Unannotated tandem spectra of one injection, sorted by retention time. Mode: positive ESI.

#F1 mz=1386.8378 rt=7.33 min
strong (>30%): 613.3816 595.3710 500.2975 482.2868
medium (5-30%): 813.4976 795.4874 726.4661 614.3855 596.3745 585.3864 569.3557 512.2728 472.3028 456.2711 399.2496 383.2297 312.1557 284.2225 256.2275
weak (<5%): 908.5713 796.4904 777.4766 727.4703 708.4567 664.3923 567.3767 501.3002 496.3134 483.2905 401.2406 397.2452 330.1660 296.1973 270.1457 217.0823 189.0872

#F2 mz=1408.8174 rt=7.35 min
strong (>30%): 1408.8170
medium (5-30%): 1010.5769
weak (<5%): 1390.7998 1378.8013 1280.6967 1163.7316 1086.2472 1018.0274 1011.5826 969.9355 966.5504 787.1027 775.7706 654.7690 597.3781 595.3724 560.2909 543.4520 482.2894 436.8842 364.4355 344.9193 327.2107 321.9767 285.2267 284.2235 181.8027 106.0358

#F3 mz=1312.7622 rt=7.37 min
strong (>30%): 567.3397 454.2553 312.1560 256.1911 228.1965
medium (5-30%): 785.4668 749.4441 700.3787 680.4267 672.3804 645.3089 633.3463 625.3550 587.2923 568.3417 558.2773 539.3461 530.2817 494.2601 482.2938 455.2582 443.2496 425.2386 397.2456 371.2180 369.2143 351.2025 310.2132 296.1980 288.1562 284.2220 284.1611 282.1822 270.1442 229.1186 213.1595

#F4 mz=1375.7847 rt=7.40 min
strong (>30%): 713.4537 600.3692 599.3652 583.3615 582.3589 581.3554 487.2848 482.2867 469.2741 468.2715 284.2225 256.2274
medium (5-30%): 783.4771 782.4747 714.4568 712.4496 615.3254 613.3273 601.3730 595.3705 584.3614 572.3732 571.3700 488.2894 486.2814 470.2772 400.2525 399.2491 384.2339 383.2295 330.1122 312.1557 296.1972 285.2251 270.1454 201.1237

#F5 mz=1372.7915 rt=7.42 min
strong (>30%): 599.3657 581.3552 486.2817 468.2711 284.2224
medium (5-30%): 894.5563 799.4818 781.4709 726.4135 712.4490 613.3276 600.3678 595.3716 582.3583 571.3713 553.3613 514.3216 500.2429 498.2576 496.3143 482.2862 469.2740 401.2404 399.2493 383.2293 314.2076 312.1559 302.1788 298.1395 296.1974 284.1593 270.1451 256.2272 201.1235
weak (<5%): 458.2857 429.2347

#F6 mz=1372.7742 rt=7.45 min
strong (>30%): 613.3278 599.3669 581.3552 486.2816 482.2869 468.2711 330.1123 284.2224 256.2276
medium (5-30%): 795.4310 781.4737 726.4114 712.4495 615.3233 596.3736 595.3693 576.2348 537.3290 512.2165 500.2435 496.3106 483.2905 461.2068 443.1963 401.2397 399.2496 383.2292 365.2185 314.2082 312.1552 296.1970 288.1557 270.1454 247.1294 201.1237 173.1286

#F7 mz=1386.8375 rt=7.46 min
strong (>30%): 613.3801 595.3707 500.2974 482.2868
medium (5-30%): 1081.8379 1033.2252 908.5613 824.3442 813.4982 795.4831 727.4661 726.4634 627.4005 623.4006 609.3881 607.3719 599.3627 596.3718 585.3856 581.3547 569.3524 483.2890 456.2709 399.2486 383.2289 330.1670 312.1559 296.1970 284.2221 270.1451 261.1464 256.2277 189.0869
weak (<5%): 1021.6703 551.6344 454.2891

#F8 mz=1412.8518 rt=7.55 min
strong (>30%): 639.3976 621.3864 526.3128 508.3024
medium (5-30%): 821.5006 752.4814 640.3990 622.3895 595.3691 509.3056 498.3183 482.2864 425.2648 383.2291 310.2382 296.1970 282.2431
weak (<5%): 1338.2526 1303.8087 839.5077 809.5095 734.4703 690.4057 611.4030 480.9275 480.3056 450.1643 443.2498 397.2444 330.1655 231.7500 215.7890 189.0871 149.9331 148.0944 116.0613

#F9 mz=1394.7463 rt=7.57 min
strong (>30%): 1394.7468
medium (5-30%): 1261.7036 1233.7147 996.5031
weak (<5%): 1142.6833 1111.8164 992.0858 900.8829 593.1479 195.0035 157.1913 123.0810

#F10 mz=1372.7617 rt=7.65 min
strong (>30%): 595.3709 482.2867 312.1558 284.2224 256.2274
medium (5-30%): 795.4317 728.4091 726.4112 643.3130 615.3242 596.3737 576.2335 567.3759 558.2775 530.2293 512.2179 496.3138 494.2614 483.2899 445.1939 443.1971 401.2401 401.1856 399.2487 383.2294 365.2189 314.2079 314.1539 296.1970 285.2258 284.1609 270.1451 266.2115 247.1293 201.1235 199.0715

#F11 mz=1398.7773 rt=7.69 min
strong (>30%): 639.3430 526.2588 508.3019 383.2283 328.1944 312.1555 300.2001
medium (5-30%): 772.3824 752.4253 659.2943 657.3574 641.3321 640.3450 627.2998 611.3480 609.3970 607.3455 558.2758 496.3134 494.2626 478.3029 425.2394 409.2826 365.2185 330.1129 314.2082 310.2384 310.1852 296.1971 288.1559 284.1609 282.2434 270.1450 247.1290 201.1241 196.1700

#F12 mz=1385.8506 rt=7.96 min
strong (>30%): 609.3865 595.3706 496.3030 482.2867 383.2292 312.1559 296.1971 284.2223 284.1605 256.2274
medium (5-30%): 827.5102 742.4261 722.4702 708.4529 629.3401 622.3873 621.3840 581.3923 572.2932 567.3746 558.2769 514.3209 512.2727 509.3046 508.3034 494.2602 443.2490 425.2405 401.2393 365.2193 314.2079 310.2377 298.2389 270.1448 227.1764 201.1236

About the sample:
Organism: Pseudomonas sp. GM30
Mass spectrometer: Q Exactive
Material: culture supernatant
Strain: Pseudomonas sp. GM30
Method: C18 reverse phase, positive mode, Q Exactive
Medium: R2A
Extract: methanol-water (1:1)
Project: Populus trees 153 microbial isolates
